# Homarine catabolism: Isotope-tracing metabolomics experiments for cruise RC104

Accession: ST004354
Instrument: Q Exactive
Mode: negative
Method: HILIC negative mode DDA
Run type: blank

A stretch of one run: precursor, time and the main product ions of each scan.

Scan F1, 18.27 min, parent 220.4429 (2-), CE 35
m/z	abundance
339.8967	10
314.9371	19
314.8809	20
311.3093	7
302.0161	9
288.9585	8
288.9011	10
247.4537	7
233.9339	23
229.4333	17
225.2699	8
217.4411	19
217.4284	29
216.9542	9
207.9472	15
207.9265	13
202.7701	8
194.9588	20
190.9744	11
185.9594	11
178.9983	7
174.5926	7
150.9832	9
138.4448	7
127.1850	8
107.1372	7
100.7913	9
97.6768	7
91.3023	7
82.9764	7
82.0399	8
79.2734	8
79.1901	8
79.1428	7
74.9926	100
63.4864	7

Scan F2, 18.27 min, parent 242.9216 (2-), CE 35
m/z	abundance
332.9119	14
242.9217	100
230.4323	15
229.9434	23
229.9319	91
229.4681	11
229.4450	10
229.4333	33
220.9381	15
218.9791	40
217.4543	13
216.9534	13
216.9427	34
216.9254	36
208.4484	21
207.9483	62
205.4286	11
203.9521	12
203.9348	10
196.9453	10
194.9583	15
176.9319	13
168.3886	10
156.2042	11
126.9728	11
114.9148	11
105.4454	10
80.3594	13
80.0903	12
79.5321	12
79.4496	13
76.9901	16
75.9934	14
74.9926	63
72.6286	12
66.0405	10

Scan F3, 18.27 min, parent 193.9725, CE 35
m/z	abundance
193.9725	100
191.9751	4
178.8736	2
136.9390	7
99.0344	2
80.0834	2
63.9522	2
63.9252	2
61.9871	5
51.0745	2

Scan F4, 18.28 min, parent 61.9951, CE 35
m/z	abundance
61.9952	38
61.9872	100
60.9919	1

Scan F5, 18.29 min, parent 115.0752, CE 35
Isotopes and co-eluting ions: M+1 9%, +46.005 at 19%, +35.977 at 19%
m/z	abundance
115.0753	100
100.9166	4
75.8871	4
74.9926	36
73.0395	18
71.0490	13
71.0126	6
59.0126	4

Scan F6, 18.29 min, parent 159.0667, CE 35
m/z	abundance
159.0667	66
144.0429	4
140.9647	8
135.9816	9
133.0506	5
133.0397	6
132.9833	15
132.0557	56
132.0191	6
121.8629	4
119.0477	19
118.9409	4
118.0398	23
117.0445	4
116.0243	6
115.0752	8
106.0399	88
105.0445	5
97.0646	6
93.0526	20
92.9662	6
91.0290	10
90.9702	7
90.0085	7
89.0369	3
89.0134	6
78.9176	100
77.0133	4
76.9901	15
76.0721	4
74.9925	82
71.9316	3
67.0289	5
65.0133	52

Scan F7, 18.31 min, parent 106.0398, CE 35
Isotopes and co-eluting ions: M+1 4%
m/z	abundance
106.0399	100
79.0290	1
65.0133	15
64.0181	12

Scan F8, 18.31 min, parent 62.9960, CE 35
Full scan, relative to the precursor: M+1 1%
m/z	abundance
62.9962	100
60.9919	1

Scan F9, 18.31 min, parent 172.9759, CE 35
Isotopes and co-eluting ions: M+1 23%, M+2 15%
m/z	abundance
172.9761	84
154.9589	19
154.9469	6
146.0712	2
146.0351	5
133.9839	4
132.9833	100
132.0558	7
119.0239	4
106.0399	3
91.0289	4
90.9701	13
74.9926	48
65.0133	5

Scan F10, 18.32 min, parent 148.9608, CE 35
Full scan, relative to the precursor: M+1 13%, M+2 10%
m/z	abundance
148.9609	100
106.0398	3
75.9934	2
74.9926	61

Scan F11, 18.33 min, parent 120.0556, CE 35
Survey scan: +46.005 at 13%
m/z	abundance
120.0556	100
94.9919	6
93.0080	2
79.0289	4
65.0133	4
61.9871	2

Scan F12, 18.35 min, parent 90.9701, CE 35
m/z	abundance
90.9702	100
74.9896	9
64.0180	1
59.9662	1
50.0025	4

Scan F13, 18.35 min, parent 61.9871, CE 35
m/z	abundance
61.9952	38
61.9872	100
60.9920	1

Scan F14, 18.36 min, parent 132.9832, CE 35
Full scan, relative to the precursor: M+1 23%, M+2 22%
m/z	abundance
132.9833	100
106.0399	2
93.0001	3
92.0321	1
91.0289	2
82.0398	1
74.9926	8
67.0291	1
65.0133	2

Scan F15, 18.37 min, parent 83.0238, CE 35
m/z	abundance
83.0239	100
68.0004	1
65.0133	1

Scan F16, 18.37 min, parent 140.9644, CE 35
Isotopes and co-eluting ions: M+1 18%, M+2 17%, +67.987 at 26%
m/z	abundance
140.9643	2
74.9926	100
63.9612	5

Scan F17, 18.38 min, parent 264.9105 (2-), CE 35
m/z	abundance
316.9003	26
308.9326	62
308.8983	7
290.9222	100
282.9190	9
264.9092	11
260.9256	18
260.4279	8
252.4219	12
251.9332	6
251.9210	32
251.9081	12
251.4225	17
247.9489	9
246.9321	6
239.4320	12
238.9483	38
238.9314	60
238.4323	22
229.9270	20
226.4411	12
225.9414	56
225.4429	20
217.4368	11
216.9363	22
216.4375	12
213.4529	6
207.3013	6
203.9472	18
198.9554	12
190.9744	13
172.9762	17
102.8417	5
78.9577	13
74.9925	19
63.2611	6

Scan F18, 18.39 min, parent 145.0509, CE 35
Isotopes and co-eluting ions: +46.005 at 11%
m/z	abundance
145.0510	38
118.0399	100
101.0596	3
77.0133	5
76.0163	3
68.0944	4
65.0134	5
64.0181	5

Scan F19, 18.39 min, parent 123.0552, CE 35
m/z	abundance
123.0554	100
96.0443	6
95.0604	7
95.0240	5
95.0125	7
82.0287	35
81.0870	4
81.0447	100
66.0337	5
65.0132	12
64.0181	11
60.9918	6
58.0286	16

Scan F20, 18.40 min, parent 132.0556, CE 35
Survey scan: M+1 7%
m/z	abundance
132.0557	83
105.0447	35
93.0001	3
91.0290	100
90.9700	2
90.0340	2
90.0167	2
81.0446	18
77.0133	3
74.9927	15
67.0290	67
65.0133	15
64.0181	6
58.0287	2
50.0024	3

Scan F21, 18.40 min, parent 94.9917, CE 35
m/z	abundance
94.9918	43
76.9688	100

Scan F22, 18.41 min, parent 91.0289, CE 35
m/z	abundance
91.0289	100
74.9895	38
72.9521	2
72.8909	3
64.0180	6
59.9661	3
50.0024	19

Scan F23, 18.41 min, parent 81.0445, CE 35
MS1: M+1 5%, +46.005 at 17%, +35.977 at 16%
m/z	abundance
81.0446	100
78.9580	1
75.9171	1
65.0133	18
64.0181	6
60.9534	1

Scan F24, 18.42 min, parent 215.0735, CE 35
m/z	abundance
215.0737	100
192.9719	1
192.9514	4
188.9532	2
174.9404	6
172.0033	1
171.0195	1
160.0508	1
159.0106	3
158.0073	2
149.9621	1
149.1155	14
148.9610	22
147.1000	8
144.0081	5
143.9998	6
142.9965	4
139.0418	2
138.0386	3
132.9835	3
127.0546	1
106.0395	1
96.1236	1
93.0527	4
92.0493	3
74.9925	3
66.9649	22
65.9570	11
63.9612	1

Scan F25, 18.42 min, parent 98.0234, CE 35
m/z	abundance
98.0235	100
70.0286	3
66.0086	3
51.9641	2

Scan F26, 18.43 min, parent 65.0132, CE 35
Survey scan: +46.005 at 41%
m/z	abundance
65.0133	100
64.9690	1
64.0055	3

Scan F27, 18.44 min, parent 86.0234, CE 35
m/z	abundance
86.0235	100
82.9110	6
82.8494	6
69.3755	7
65.4937	7
64.3349	6
63.8049	7
58.1110	6

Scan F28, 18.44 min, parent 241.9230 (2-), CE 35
m/z	abundance
330.9349	17
330.9139	15
302.0366	23
271.3635	12
241.9228	100
237.9494	14
237.9322	11
229.4334	38
228.9443	31
228.9329	93
228.9046	14
217.0880	18
217.0755	49
216.4434	36
215.9438	76
208.9475	14
202.9538	26
201.0771	11
193.9480	11
178.3277	11
175.9746	11
129.9168	11
100.6416	10
91.7023	11
79.4552	11
79.3822	10
79.1781	13
76.9902	19
75.9933	15
74.9926	97
72.5279	15
68.9543	11
66.6295	10
66.6255	13
63.8753	11
61.3836	11

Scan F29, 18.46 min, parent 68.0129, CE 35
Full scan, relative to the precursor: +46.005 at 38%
m/z	abundance
68.0129	100
65.9973	3
50.0024	35

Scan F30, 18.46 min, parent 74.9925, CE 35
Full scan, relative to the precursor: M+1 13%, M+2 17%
m/z	abundance
74.9926	100

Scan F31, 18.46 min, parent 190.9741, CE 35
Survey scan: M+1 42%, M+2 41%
m/z	abundance
190.9742	100
164.9387	6
150.9584	2
134.9808	1
132.9833	2
108.0555	1
90.9701	3
76.9901	1
74.9926	1

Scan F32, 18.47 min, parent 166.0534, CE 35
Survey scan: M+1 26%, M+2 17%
m/z	abundance
166.0536	100
150.0083	1
139.0505	3
127.1191	1
125.0344	3
124.0505	9
123.0662	1
123.0553	2
109.0396	2
103.8903	1
97.0394	4
90.0083	2
83.0431	2
83.0240	2
82.0398	5
81.0446	4
80.9639	3
79.9561	46
78.9818	1
78.9792	1
74.9925	4
65.0133	2

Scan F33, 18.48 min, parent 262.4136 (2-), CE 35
m/z	abundance
468.7362	12
430.8832	20
429.8830	14
306.8993	24
280.9206	30
271.9199	43
271.4190	52
270.9185	27
262.4141	76
258.9280	85
258.4291	100
257.9291	48
249.9246	17
249.9116	94
249.4243	33
248.9232	12
245.9391	16
245.4395	31
244.9382	19
236.9332	33
236.9217	52
236.4343	21
235.9340	26
232.9487	15
231.9487	14
226.9084	13
225.9420	15
225.4436	12
222.9432	18
222.9139	23
216.9360	12
216.9253	15
216.4374	15
215.9373	13
74.9926	58
60.9920	36

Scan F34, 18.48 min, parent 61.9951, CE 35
m/z	abundance
61.9952	38
61.9872	100
60.9919	1

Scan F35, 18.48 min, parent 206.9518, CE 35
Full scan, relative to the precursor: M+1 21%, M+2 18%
m/z	abundance
206.9519	100
188.9409	1
132.9833	7
74.9927	1

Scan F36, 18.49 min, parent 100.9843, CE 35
m/z	abundance
74.9926	100
64.9997	11
60.9919	23
58.0286	54
57.0333	11
56.9946	46

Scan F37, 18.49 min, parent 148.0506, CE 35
m/z	abundance
148.0507	46
146.0966	10
121.0397	9
107.0238	4
106.0398	18
105.0446	6
98.8886	2
97.9425	3
92.0493	7
90.9703	3
85.0261	3
82.0398	4
81.0446	4
75.0533	3
74.9926	100
67.0291	6
65.9973	6
65.0133	14
64.0182	5

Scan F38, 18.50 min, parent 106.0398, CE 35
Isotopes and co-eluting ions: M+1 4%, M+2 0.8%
m/z	abundance
106.0399	100
79.0289	1
65.0133	16
64.0180	11
58.0429	1
55.9100	1

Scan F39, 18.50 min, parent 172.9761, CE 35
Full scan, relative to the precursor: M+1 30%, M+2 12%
m/z	abundance
172.9761	88
154.9588	16
154.9468	8
146.0350	4
133.9842	3
132.9833	100
132.0557	7
119.0240	2
90.9702	11
74.9926	47
65.0133	2

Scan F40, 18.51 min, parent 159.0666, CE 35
m/z	abundance
159.0667	75
151.0378	7
144.0435	4
140.9644	8
135.9816	4
133.0510	4
133.0395	8
132.9834	9
132.0557	65
132.0193	6
131.0350	6
119.0478	18
118.9410	5
118.0399	30
117.0448	4
116.0242	8
115.0754	7
106.0398	92
105.0446	5
93.0528	19
92.9660	5
91.0289	15
90.9700	8
90.0084	8
89.0132	6
81.0446	3
78.9176	100
77.0133	5
76.9901	18
75.9933	5
74.9926	83
69.0261	3
67.0289	4
65.0133	67
64.0054	4
